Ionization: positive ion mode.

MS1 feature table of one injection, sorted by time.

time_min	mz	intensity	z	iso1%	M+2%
13.66	304.975	5.1e1	-	-	-
13.66	534.286	2.7e1	-	-	-
13.66	780.320	1.8e1	-	-	-
13.66	1025.457	1.8e1	-	-	-
13.67	269.097	2.0e1	-	-	-
13.67	918.523	1.3e1	-	-	-
13.67	541.195	7.0e1	-	-	-
13.67	158.965	2.4e1	-	-	-
13.68	540.200	5.3e1	-	-	-
13.69	182.965	3.9e1	-	-	-
13.69	138.978	1.5e1	-	-	-
13.70	685.134	2.3e1	-	-	-
13.70	917.512	2.1e1	-	-	-
13.71	417.241	3.0e1	-	-	-
13.72	143.964	4.8e1	-	-	-
13.72	223.992	2.5e1	-	-	-
13.72	145.956	2.2e1	-	-	-
13.72	291.112	2.1e1	-	-	-
13.72	101.074	2.0e1	-	-	-
13.73	528.326	1.3e1	-	-	-
13.74	165.988	2.1e1	-	-	-
13.74	540.433	1.3e1	-	-	-
13.75	541.190	3.5e1	-	-	-
13.75	313.264	1.5e1	-	-	-
13.76	607.253	1.3e1	-	-	-
13.77	142.992	1.8e1	-	-	-
13.78	284.912	1.4e1	-	-	-
13.81	417.247	3.2e1	-	-	-
13.81	241.888	2.7e1	-	-	-
13.81	145.954	2.6e1	-	-	-
13.81	468.390	2.4e1	-	-	-
13.81	790.589	2.3e1	-	-	-
13.81	443.340	1.3e1	-	-	-
13.82	280.265	1.9e1	-	-	-
13.82	142.989	1.8e1	-	-	-
13.83	468.398	2.1e1	-	-	-
13.83	140.993	4.4e1	-	-	-
13.84	141.958	3.9e1	-	-	-
13.84	223.993	2.6e1	-	-	-
13.85	186.983	3.7e1	-	-	-
13.85	158.961	1.8e1	-	-	-
13.86	337.278	3.9e1	-	-	-
13.86	182.967	3.9e1	-	-	-
13.86	363.309	1.9e1	-	-	-
13.87	429.322	2.9e1	-	-	-
13.87	336.329	1.7e1	-	-	-
13.87	101.007	1.4e1	-	-	-
13.88	417.237	3.0e1	-	-	-
13.88	408.371	2.8e1	-	-	-
13.88	452.411	1.7e1	-	-	-
13.88	156.991	1.6e1	-	-	-
13.88	117.964	1.5e1	-	-	-
13.88	702.540	1.5e1	-	-	-
13.89	100.510	7.0e1	-	-	-
13.92	140.996	5.4e1	-	-	-
13.92	141.957	3.8e1	-	-	-
13.92	256.913	1.7e1	-	-	-
13.93	241.892	2.9e1	-	-	-
13.93	145.957	2.8e1	-	-	-
13.93	100.010	2.2e1	-	-	-
13.93	338.286	1.2e1	-	-	-
13.94	111.521	6.5e1	-	-	-
13.94	113.964	2.4e1	-	-	-
13.94	100.958	1.4e1	-	-	-
13.96	165.990	1.9e1	-	-	-
13.96	101.507	1.5e1	-	-	-
13.97	100.013	1.9e1	-	-	-
13.98	115.966	3.7e1	-	-	-
13.99	284.917	2.7e1	-	-	-
13.99	101.070	2.0e1	-	-	-
13.99	154.966	1.6e1	-	-	-
14.00	113.968	2.4e1	-	-	-
14.00	186.980	3.3e1	-	-	-
14.00	417.240	2.5e1	-	-	-
14.00	101.505	1.3e1	-	-	-
14.00	117.960	1.3e1	-	-	-
14.02	526.436	1.5e1	-	-	-
14.03	100.011	2.4e1	-	-	-
14.03	245.884	2.4e1	-	-	-
14.03	114.020	1.4e1	-	-	-
14.04	256.918	1.6e1	-	-	-
14.05	145.957	2.8e1	-	-	-
14.06	165.987	2.5e1	-	-	-
14.06	790.598	1.6e1	-	-	-
14.07	241.885	2.5e1	-	-	-
14.08	337.275	3.9e1	-	-	-
14.08	284.914	2.5e1	-	-	-
14.09	158.967	2.2e1	-	-	-
14.10	144.987	1.4e1	-	-	-
14.10	443.323	1.3e1	-	-	-
14.11	286.913	1.8e1	-	-	-
14.12	746.566	2.2e1	-	-	-
14.12	374.304	1.7e1	-	-	-
14.12	167.988	1.3e1	-	-	-
14.13	101.069	2.0e1	-	-	-
14.13	378.356	1.7e1	-	-	-
14.13	258.901	1.2e1	-	-	-
14.14	614.490	1.5e1	-	-	-
14.14	101.010	1.3e1	-	-	-
14.15	261.222	5.0e1	-	-	-
14.15	338.150	3.0e1	-	-	-
14.15	399.314	1.6e1	-	-	-
14.16	333.153	4.8e1	1	28	-
14.16	332.152	4.3e1	-	-	-
14.16	339.149	3.1e1	-	-	-
14.16	235.172	2.0e1	-	-	-
14.16	165.992	1.6e1	-	-	-
14.17	336.160	5.0e1	-	-	-
14.17	186.982	2.8e1	-	-	-
14.17	114.016	1.2e1	-	-	-
14.18	564.548	1.4e1	-	-	-
14.19	110.021	2.3e1	-	-	-
14.20	143.965	5.6e1	-	-	-
14.21	241.891	2.0e1	-	-	-
14.21	658.519	1.9e1	-	-	-
14.21	443.336	1.3e1	-	-	-
14.23	140.995	4.9e1	-	-	-
14.23	286.905	1.3e1	-	-	-
14.24	182.967	3.5e1	-	-	-
14.24	531.415	2.4e1	-	-	-
14.27	614.489	1.7e1	-	-	-
14.27	113.965	1.7e1	-	-	-
14.27	284.912	2.9e1	-	-	-
14.28	165.989	2.0e1	-	-	-
14.28	417.248	1.8e1	1	22	-
14.28	526.440	1.7e1	-	-	-
14.29	241.886	2.6e1	-	-	-
14.31	599.414	2.6e1	-	-	-
14.31	263.239	2.1e1	-	-	-
14.31	482.413	1.7e1	-	-	-
14.32	617.423	1.9e1	-	-	-
14.32	634.430	1.7e1	-	-	-
14.32	144.985	1.6e1	-	-	-
14.32	616.415	1.4e1	-	-	-
14.33	243.887	6.0e1	-	-	-
14.33	284.910	3.1e1	-	-	-
14.33	223.985	3.0e1	-	-	-
14.34	613.229	1.4e1	-	-	-
14.35	112.516	3.3e1	-	-	-
14.35	241.882	2.7e1	-	-	-
14.35	245.881	2.6e1	-	-	-
14.36	110.019	2.2e1	-	-	-
14.36	101.508	1.7e1	-	-	-
14.37	186.985	4.1e1	-	-	-
14.37	223.990	3.4e1	-	-	-
14.38	145.958	3.0e1	-	-	-
14.38	144.979	2.2e1	-	-	-
14.38	622.637	1.3e1	-	-	-
14.38	331.298	1.3e1	-	-	-
14.38	377.331	1.2e1	-	-	-
14.39	452.412	1.8e1	-	-	-
14.40	492.468	1.5e1	-	-	-
14.41	422.389	2.4e1	-	-	-
14.43	378.355	2.4e1	-	-	-
14.44	184.985	7.0e1	-	-	-
14.44	313.267	1.2e1	-	-	-
14.46	141.985	4.4e1	-	-	-
14.46	284.915	2.7e1	1	32	-
14.47	186.979	3.1e1	-	-	-
14.47	615.220	2.2e1	-	-	-
14.47	639.123	1.9e1	-	-	-
14.47	399.312	1.5e1	-	-	-
14.48	115.965	2.5e1	-	-	-
14.48	154.971	1.5e1	-	-	-
14.48	508.478	1.4e1	-	-	-
14.48	538.543	1.4e1	-	-	-
14.49	165.992	2.2e1	-	-	-
14.49	550.550	1.5e1	-	-	-
14.49	506.468	1.3e1	-	-	-
14.49	326.160	1.5e1	-	-	-
14.50	352.328	3.4e1	-	-	-
14.50	576.540	1.7e1	-	-	-
14.51	241.890	2.3e1	-	-	-
14.52	245.888	2.4e1	-	-	-
14.52	467.259	2.2e1	-	-	-
14.52	269.095	1.5e1	-	-	-
14.52	494.488	1.4e1	-	-	-
14.53	142.992	2.3e1	-	-	-
14.53	313.269	1.7e1	-	-	-
14.53	520.499	1.6e1	-	-	-
14.53	522.488	1.3e1	-	-	-
14.54	639.124	3.2e1	-	-	-
14.54	640.119	2.2e1	-	-	-
14.54	182.967	4.3e1	-	-	-
14.54	290.607	3.7e1	-	-	-
14.54	648.647	1.4e1	-	-	-
14.55	540.193	4.9e1	-	-	-
14.55	186.981	3.5e1	-	-	-
14.55	100.010	1.8e1	-	-	-
14.55	624.630	1.5e1	-	-	-
14.55	101.012	1.3e1	-	-	-
14.55	622.636	1.3e1	-	-	-
14.56	433.221	1.9e1	-	-	-
14.56	580.568	1.7e1	-	-	-
14.57	613.215	3.4e1	-	-	-
14.57	537.186	3.0e1	-	-	-
14.57	542.194	2.1e1	-	-	-
14.57	466.447	1.8e1	-	-	-
14.57	496.495	1.6e1	-	-	-
14.58	245.881	2.5e1	-	-	-
14.59	483.272	5.8e1	-	-	-
14.59	290.612	4.5e1	-	-	-
14.59	546.497	1.6e1	-	-	-
14.60	480.454	1.7e1	-	-	-
14.60	506.255	4.2e1	-	-	-
14.60	284.908	1.9e1	-	-	-
14.60	433.242	1.8e1	-	-	-
14.60	615.219	1.8e1	-	-	-
14.60	456.447	1.4e1	-	-	-
14.61	290.608	4.1e1	2	29	-
14.61	511.219	2.8e1	-	-	-
14.61	536.185	2.2e1	-	-	-
14.61	592.581	1.7e1	-	-	-
14.61	687.114	1.5e1	-	-	-
14.62	165.991	2.2e1	-	-	-
14.62	422.376	1.3e1	-	-	-
14.63	506.469	2.1e1	-	-	-
14.63	321.193	2.0e1	-	-	-
14.63	182.189	1.4e1	-	-	-
14.64	352.320	3.6e1	-	-	-
14.64	241.885	2.0e1	-	-	-
14.64	576.330	1.6e1	-	-	-
14.64	604.576	1.5e1	-	-	-
14.64	304.975	1.3e1	-	-	-
14.65	271.094	5.6e1	-	-	-
14.65	433.234	2.3e1	-	-	-
14.65	540.547	1.2e1	-	-	-
14.65	483.274	6.0e1	-	-	-
14.65	110.017	1.9e1	-	-	-
14.66	532.487	1.8e1	-	-	-
14.66	454.440	1.4e1	-	-	-
14.67	682.363	6.8e1	-	-	-
14.67	367.627	4.8e1	-	-	-
14.67	738.385	4.6e1	-	-	-
14.67	467.268	3.6e1	-	-	-
14.67	966.542	2.5e1	-	-	-
14.67	543.193	2.2e1	-	-	-
14.67	508.491	2.2e1	-	-	-
14.67	389.132	2.0e1	-	-	-
14.67	286.903	1.4e1	-	-	-
14.67	503.219	1.3e1	-	-	-
14.68	721.377	3.2e1	-	-	-
14.68	115.967	2.7e1	-	-	-
14.68	731.423	2.4e1	-	-	-
14.68	580.229	1.4e1	-	-	-
14.68	600.542	1.3e1	-	-	-
14.69	584.470	1.4e1	-	-	-
14.70	449.252	3.2e1	-	-	-
14.70	686.129	1.7e1	-	-	-
14.70	1023.457	1.3e1	-	-	-
14.70	516.452	1.3e1	-	-	-
14.70	183.959	1.3e1	-	-	-
14.70	947.538	1.2e1	-	-	-
14.71	965.534	4.6e1	-	-	-
14.71	504.468	1.8e1	-	-	-
14.71	496.489	1.8e1	-	-	-
14.71	484.281	1.7e1	-	-	-
14.71	536.521	1.4e1	-	-	-
14.71	354.343	3.3e1	-	-	-
14.71	536.195	2.0e1	-	-	-
14.71	518.463	1.7e1	-	-	-
14.72	223.988	3.3e1	-	-	-
14.72	453.785	1.3e1	-	-	-
14.73	622.621	2.4e1	-	-	-
14.73	271.600	1.9e1	-	-	-
14.74	433.235	2.6e1	-	-	-
14.74	502.223	1.7e1	-	-	-
14.75	290.612	3.7e1	-	-	-
14.75	537.191	2.7e1	-	-	-
14.75	538.530	2.4e1	-	-	-
14.75	562.526	2.2e1	-	-	-
14.75	607.610	1.6e1	-	-	-
14.76	540.193	5.0e1	-	-	-
14.76	100.013	2.4e1	-	-	-
14.76	687.126	2.3e1	-	-	-
14.76	664.678	1.7e1	-	-	-
14.76	579.557	1.3e1	-	-	-
14.76	186.981	2.9e1	-	-	-
14.76	685.123	2.8e1	-	-	-
14.76	536.511	2.3e1	-	-	-
14.76	552.533	1.8e1	-	-	-
14.77	520.492	2.6e1	-	-	-
14.77	540.555	1.4e1	-	-	-
14.78	580.584	2.4e1	-	-	-
14.78	534.500	2.3e1	-	-	-
14.78	648.652	1.7e1	-	-	-
14.78	646.628	1.4e1	-	-	-
14.78	558.514	1.4e1	-	-	-
14.79	606.608	2.0e1	-	-	-
14.79	610.628	1.6e1	-	-	-
14.79	244.885	1.5e1	-	-	-
14.79	300.978	1.5e1	-	-	-
14.80	594.591	2.5e1	-	-	-
14.80	641.114	2.5e1	-	-	-
14.80	574.537	1.8e1	-	-	-
14.81	354.337	4.5e1	-	-	-
14.81	532.479	1.8e1	-	-	-
14.81	493.450	1.8e1	-	-	-
14.81	562.539	1.8e1	-	-	-
14.81	101.508	1.5e1	-	-	-
14.82	596.604	2.1e1	-	-	-
14.82	492.451	2.0e1	-	-	-
14.82	506.473	2.0e1	-	-	-
14.82	1021.443	2.0e1	-	-	-
14.82	524.507	1.9e1	-	-	-
14.83	639.128	3.2e1	-	-	-
14.83	650.647	1.4e1	-	-	-
14.84	483.278	3.3e1	-	-	-
14.84	508.487	3.3e1	-	-	-
14.84	482.467	2.5e1	-	-	-
14.84	644.619	1.6e1	-	-	-
14.85	140.996	5.3e1	-	-	-
14.85	685.133	2.3e1	-	-	-
14.85	352.177	2.3e1	-	-	-
14.85	1023.466	2.0e1	-	-	-
14.85	582.594	1.9e1	-	-	-
14.86	687.132	3.0e1	-	-	-
14.86	539.533	1.9e1	-	-	-
14.86	144.984	1.8e1	-	-	-
14.86	270.598	1.8e1	-	-	-
14.86	265.257	1.7e1	-	-	-
14.86	553.554	1.4e1	-	-	-
14.87	542.207	3.9e1	-	-	-
14.87	145.956	3.3e1	-	-	-
14.87	115.963	2.9e1	-	-	-
14.87	640.120	1.8e1	-	-	-
14.87	636.624	1.8e1	-	-	-
14.87	504.458	2.4e1	-	-	-
14.88	271.098	5.3e1	-	-	-
14.88	142.991	2.4e1	-	-	-
14.88	494.485	2.2e1	-	-	-
14.88	989.523	1.8e1	-	-	-
14.88	630.585	1.7e1	-	-	-
14.89	552.554	2.8e1	-	-	-
14.89	638.644	1.6e1	-	-	-
14.89	537.188	1.6e1	-	-	-
14.89	1023.476	1.4e1	-	-	-
14.90	223.991	3.5e1	-	-	-
14.90	291.618	2.5e1	-	-	-
14.90	523.480	2.0e1	-	-	-
14.90	182.194	1.7e1	-	-	-
14.90	609.608	1.4e1	-	-	-
14.92	510.500	3.1e1	-	-	-
14.92	538.542	2.6e1	-	-	-
14.92	540.551	2.2e1	-	-	-
14.92	498.495	1.9e1	-	-	-
14.92	484.482	1.9e1	-	-	-
14.92	492.469	1.4e1	-	-	-
14.92	138.980	1.4e1	-	-	-
14.93	449.267	6.3e1	-	-	-
14.93	145.960	3.3e1	-	-	-
14.93	537.512	1.6e1	-	-	-
14.93	658.602	2.1e1	-	-	-
14.93	689.145	2.0e1	-	-	-
14.93	1025.463	2.0e1	-	-	-
14.93	312.260	1.4e1	-	-	-
14.94	969.562	2.5e1	-	-	-
14.95	241.884	2.4e1	-	-	-
14.95	466.446	2.1e1	-	-	-
14.95	564.534	2.1e1	-	-	-
14.95	457.357	1.5e1	-	-	-
14.96	637.631	1.4e1	-	-	-
14.96	424.365	1.3e1	-	-	-
14.97	140.997	6.4e1	-	-	-
14.97	165.992	2.9e1	-	-	-
14.97	482.467	2.9e1	-	-	-
14.97	641.126	2.7e1	-	-	-
14.97	506.475	2.5e1	-	-	-
14.97	304.970	2.5e1	-	-	-
14.97	138.978	2.5e1	-	-	-
14.97	256.913	2.3e1	-	-	-
14.97	532.482	2.2e1	-	-	-
14.97	114.016	2.2e1	-	-	-
14.97	688.126	2.1e1	-	-	-
14.97	239.237	1.8e1	-	-	-
14.97	661.651	1.4e1	-	-	-
14.98	291.616	2.4e1	-	-	-
14.98	588.543	1.7e1	-	-	-
14.98	469.461	1.3e1	-	-	-
14.98	634.628	3.1e1	1	40	-
14.98	523.242	2.3e1	-	-	-
14.98	544.205	1.9e1	-	-	-
14.98	470.469	1.8e1	-	-	-
14.98	577.564	1.6e1	-	-	-
14.99	485.287	6.9e1	-	-	-
14.99	592.581	3.2e1	-	-	-
14.99	146.983	2.6e1	-	-	-
14.99	616.566	2.3e1	-	-	-
14.99	286.914	2.2e1	-	-	-
14.99	518.472	2.1e1	-	-	-
14.99	640.584	1.4e1	-	-	-
15.00	590.557	3.0e1	-	-	-
15.00	376.327	2.8e1	-	-	-
15.00	560.523	2.7e1	-	-	-
15.01	535.515	2.0e1	-	-	-
15.01	593.575	1.8e1	-	-	-
15.01	300.974	1.3e1	-	-	-
15.02	564.548	3.3e1	-	-	-
15.02	578.570	2.8e1	-	-	-
15.02	337.322	2.3e1	-	-	-
